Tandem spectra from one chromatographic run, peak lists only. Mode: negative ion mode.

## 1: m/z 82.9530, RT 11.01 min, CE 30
	66.958 (35)
	82.953 (999)

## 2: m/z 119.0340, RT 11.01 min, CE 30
	77.965 (999)
	79.956 (757)
	94.029 (580)
	106.942 (412)

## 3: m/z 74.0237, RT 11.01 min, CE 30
	73.982 (13)
	74.003 (10)
	74.024 (999)
	74.064 (7)
	74.066 (6)

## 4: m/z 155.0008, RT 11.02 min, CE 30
	59.013 (999)

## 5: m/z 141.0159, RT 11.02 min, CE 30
	59.013 (999)
	84.926 (28)
	86.065 (30)
	90.044 (26)

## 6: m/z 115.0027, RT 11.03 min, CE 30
	56.910 (23)
	71.013 (999)
	88.917 (26)
	97.930 (34)
	115.003 (174)

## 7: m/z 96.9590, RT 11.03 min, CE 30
	79.956 (25)
	96.959 (999)

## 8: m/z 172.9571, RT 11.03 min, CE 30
	154.947 (999)
	172.957 (138)

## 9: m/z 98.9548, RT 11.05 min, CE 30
	81.952 (25)
	98.955 (999)

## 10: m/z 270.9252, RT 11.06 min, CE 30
	96.959 (999)
	114.933 (22)

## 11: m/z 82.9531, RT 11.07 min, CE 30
	66.958 (41)
	82.953 (999)

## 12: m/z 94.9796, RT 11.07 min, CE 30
	76.969 (999)
	94.980 (368)

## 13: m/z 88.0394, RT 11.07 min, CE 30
	56.088 (5)
	59.013 (15)
	71.013 (8)
	71.058 (6)
	88.039 (999)

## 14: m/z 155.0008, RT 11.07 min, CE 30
	58.983 (20)
	59.013 (999)

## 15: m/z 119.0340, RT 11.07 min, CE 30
	51.934 (532)
	59.013 (999)
	67.028 (567)

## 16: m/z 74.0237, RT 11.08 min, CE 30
	74.003 (19)
	74.024 (999)

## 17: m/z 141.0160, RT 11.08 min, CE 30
	55.118 (37)
	55.420 (40)
	56.360 (45)
	58.592 (40)
	59.013 (999)
	68.238 (36)
	76.673 (35)
	89.305 (37)
	94.548 (44)
	102.960 (37)
	107.274 (46)
	122.339 (46)
	133.649 (39)
	133.849 (39)

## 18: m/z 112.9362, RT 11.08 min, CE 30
	79.956 (76)
	112.936 (999)

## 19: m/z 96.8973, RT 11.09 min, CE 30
	79.956 (999)
	96.897 (316)

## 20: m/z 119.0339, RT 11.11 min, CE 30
	52.743 (801)
	53.146 (734)
	54.185 (806)
	56.544 (755)
	80.510 (756)
	86.879 (760)
	94.029 (999)
	97.297 (754)

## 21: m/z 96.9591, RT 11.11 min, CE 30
	78.965 (5)
	79.956 (26)
	96.959 (999)

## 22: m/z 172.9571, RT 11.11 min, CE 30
	154.947 (999)
	172.957 (133)

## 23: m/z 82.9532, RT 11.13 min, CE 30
	66.958 (36)
	82.953 (999)

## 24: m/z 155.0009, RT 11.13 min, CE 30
	59.013 (999)

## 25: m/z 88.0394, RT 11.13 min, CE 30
	59.013 (66)
	73.895 (6)
	88.039 (999)

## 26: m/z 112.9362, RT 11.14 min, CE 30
	79.956 (76)
	112.936 (999)

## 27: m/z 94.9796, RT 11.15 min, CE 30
	76.969 (999)
	94.980 (352)

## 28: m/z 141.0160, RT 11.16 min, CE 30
	59.013 (999)
	60.950 (33)
	79.920 (34)
	99.926 (41)

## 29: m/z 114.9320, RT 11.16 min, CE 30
	70.081 (7)
	71.013 (96)
	71.049 (8)
	79.956 (39)
	81.952 (36)
	97.930 (10)
	101.091 (6)
	114.932 (999)

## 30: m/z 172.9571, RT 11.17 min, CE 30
	154.947 (999)
	172.957 (140)

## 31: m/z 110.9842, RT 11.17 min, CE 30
	78.958 (999)
	110.984 (72)

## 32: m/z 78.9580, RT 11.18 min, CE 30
	78.913 (16)
	78.958 (999)
	79.002 (6)
	79.005 (10)

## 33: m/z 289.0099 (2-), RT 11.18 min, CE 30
	59.013 (208)
	71.013 (144)
	75.008 (50)
	78.958 (793)
	85.028 (530)
	95.013 (147)
	96.968 (112)
	99.008 (102)
	103.003 (63)
	111.019 (478)
	113.023 (636)
	115.003 (56)
	116.928 (565)
	158.925 (523)
	175.024 (105)
	178.884 (402)
	194.905 (198)
	196.894 (193)
	222.856 (61)
	240.866 (999)
	256.861 (860)
	270.877 (577)
	272.957 (121)
	290.968 (72)
	305.018 (162)
	323.028 (275)
	384.984 (172)
	402.995 (588)

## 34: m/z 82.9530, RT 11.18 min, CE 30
	66.958 (37)
	82.953 (999)

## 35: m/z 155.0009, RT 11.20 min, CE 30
	59.013 (999)

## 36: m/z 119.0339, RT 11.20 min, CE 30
	57.066 (419)
	59.013 (999)
	72.996 (409)

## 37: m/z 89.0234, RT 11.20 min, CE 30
	55.071 (9)
	60.992 (109)
	71.013 (26)
	87.008 (15)
	89.023 (999)

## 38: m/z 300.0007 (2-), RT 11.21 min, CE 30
	59.013 (32)
	71.013 (56)
	78.958 (664)
	85.028 (75)
	95.013 (31)
	96.969 (62)
	111.019 (999)
	113.023 (133)
	175.024 (21)
	180.906 (21)
	192.990 (25)
	198.917 (230)
	207.976 (25)
	211.001 (33)
	240.928 (54)
	252.928 (21)
	254.991 (62)
	276.973 (116)
	283.995 (27)
	290.967 (25)
	294.938 (25)
	294.983 (78)
	302.004 (127)
	312.949 (508)
	323.029 (25)
	345.010 (195)
	381.971 (105)
	424.977 (81)

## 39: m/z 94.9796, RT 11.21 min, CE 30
	76.969 (999)
	79.956 (26)
	94.980 (384)

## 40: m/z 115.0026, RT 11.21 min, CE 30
	71.013 (999)
	85.880 (34)
	115.003 (156)

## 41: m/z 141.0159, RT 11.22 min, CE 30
	59.013 (999)
	65.022 (41)
	118.084 (40)
	141.020 (50)

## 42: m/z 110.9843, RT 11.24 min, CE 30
	78.913 (21)
	78.958 (999)
	110.984 (60)

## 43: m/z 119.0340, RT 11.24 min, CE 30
	83.120 (833)
	84.878 (856)
	85.064 (767)
	94.029 (999)
	107.918 (928)

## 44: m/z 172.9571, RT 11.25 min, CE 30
	154.946 (999)
	172.957 (135)

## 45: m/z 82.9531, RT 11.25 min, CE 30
	66.958 (38)
	82.953 (999)

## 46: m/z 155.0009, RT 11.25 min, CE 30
	59.013 (999)

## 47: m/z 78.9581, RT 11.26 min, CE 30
	78.913 (15)
	78.918 (21)
	78.958 (999)
	79.002 (5)
	79.005 (8)

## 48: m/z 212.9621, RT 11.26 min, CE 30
	78.958 (999)
	212.962 (496)

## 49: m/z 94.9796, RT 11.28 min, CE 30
	76.969 (999)
	79.956 (24)
	94.980 (376)

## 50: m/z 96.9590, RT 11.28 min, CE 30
	76.969 (9)
	78.958 (120)
	79.956 (23)
	96.959 (999)

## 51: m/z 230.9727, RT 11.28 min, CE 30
	78.958 (616)
	96.969 (30)
	212.962 (999)
	230.973 (96)

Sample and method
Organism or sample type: Mus musculus
Instrument: Thermo Q Exactive HF-X Orbitrap
Treatment: fed (control)
Method: HILIC negative mode
Material: Liver
Genotype: wild type
Extract: acetonitrile/methanol/water 4/4/2
This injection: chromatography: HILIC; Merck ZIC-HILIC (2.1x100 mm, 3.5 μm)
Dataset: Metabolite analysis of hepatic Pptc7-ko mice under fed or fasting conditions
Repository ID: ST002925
